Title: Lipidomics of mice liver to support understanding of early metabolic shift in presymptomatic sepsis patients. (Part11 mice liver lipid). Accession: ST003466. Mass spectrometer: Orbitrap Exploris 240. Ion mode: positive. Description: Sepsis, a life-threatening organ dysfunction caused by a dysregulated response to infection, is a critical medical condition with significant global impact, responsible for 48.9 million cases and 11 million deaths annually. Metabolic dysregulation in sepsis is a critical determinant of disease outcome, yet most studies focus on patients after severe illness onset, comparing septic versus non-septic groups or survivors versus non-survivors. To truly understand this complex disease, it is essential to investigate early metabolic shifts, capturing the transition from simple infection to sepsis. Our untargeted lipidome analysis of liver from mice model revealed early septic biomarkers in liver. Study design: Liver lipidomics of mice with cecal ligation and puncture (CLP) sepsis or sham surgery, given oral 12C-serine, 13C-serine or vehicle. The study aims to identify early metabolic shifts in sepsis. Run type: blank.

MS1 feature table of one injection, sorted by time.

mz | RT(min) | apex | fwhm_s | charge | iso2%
466.374 | 3.75 | 7.6e4 | 6 | - | -
956.713 | 3.75 | 6.9e4 | 7 | - | -
897.667 | 3.75 | 6.7e4 | 49 | - | -
549.918 | 3.75 | 6.7e4 | 6 | - | -
782.583 | 3.75 | 6.4e4 | 8 | - | -
497.424 | 3.75 | 6.1e4 | 6 | - | -
593.158 | 3.76 | 2.0e5 | 4 | 1 | 65
701.527 | 3.76 | 1.5e5 | 25 | - | -
740.557 | 3.76 | 1.5e5 | 4 | - | -
299.062 | 3.76 | 1.3e5 | 5 | - | -
681.845 | 3.76 | 1.1e5 | 9 | - | -
629.195 | 3.76 | 1.0e5 | 7 | 1 | -
673.492 | 3.76 | 8.8e4 | 5 | - | -
604.455 | 3.76 | 7.9e4 | 5 | - | -
656.226 | 3.76 | 7.5e4 | 5 | - | -
720.874 | 3.78 | 1.6e5 | 37 | - | -
701.193 | 3.79 | 1.1e5 | 41 | - | -
759.903 | 3.79 | 1.0e5 | 59 | - | -
354.410 | 3.84 | 3.0e5 | 5 | 1 | -
720.540 | 3.84 | 1.1e5 | 50 | - | -
502.499 | 3.84 | 6.3e4 | 4 | - | -
360.324 | 3.92 | 1.4e5 | 5 | 1 | -
376.298 | 3.92 | 6.9e4 | 4 | - | -
675.675 | 3.93 | 6.3e4 | 3 | - | -
688.161 | 3.95 | 6.2e4 | 5 | 1 | 60
778.584 | 4.03 | 1.0e5 | 44 | 3 | -
398.399 | 4.06 | 1.3e5 | 4 | 1 | -
985.231 | 4.06 | 5.9e4 | 20 | - | -
667.177 | 4.11 | 7.9e4 | 4 | 1 | 48
471.300 | 4.11 | 7.3e4 | 4 | - | -
409.329 | 4.11 | 6.9e4 | 3 | - | -
312.326 | 4.12 | 2.5e5 | 5 | 1 | -
624.255 | 4.14 | 1.0e5 | 4 | 1 | 41
519.139 | 4.15 | 2.2e5 | 4 | 1 | 35
1006.769 | 4.16 | 2.7e5 | 4 | 1 | 22
336.261 | 4.16 | 1.4e5 | 4 | 3 | -
955.570 | 4.17 | 8.1e4 | 4 | 1 | 41
934.639 | 4.17 | 7.5e4 | 5 | 1 | -
538.447 | 4.21 | 8.0e4 | 5 | 1 | -
822.481 | 4.22 | 7.5e4 | 4 | 1 | -
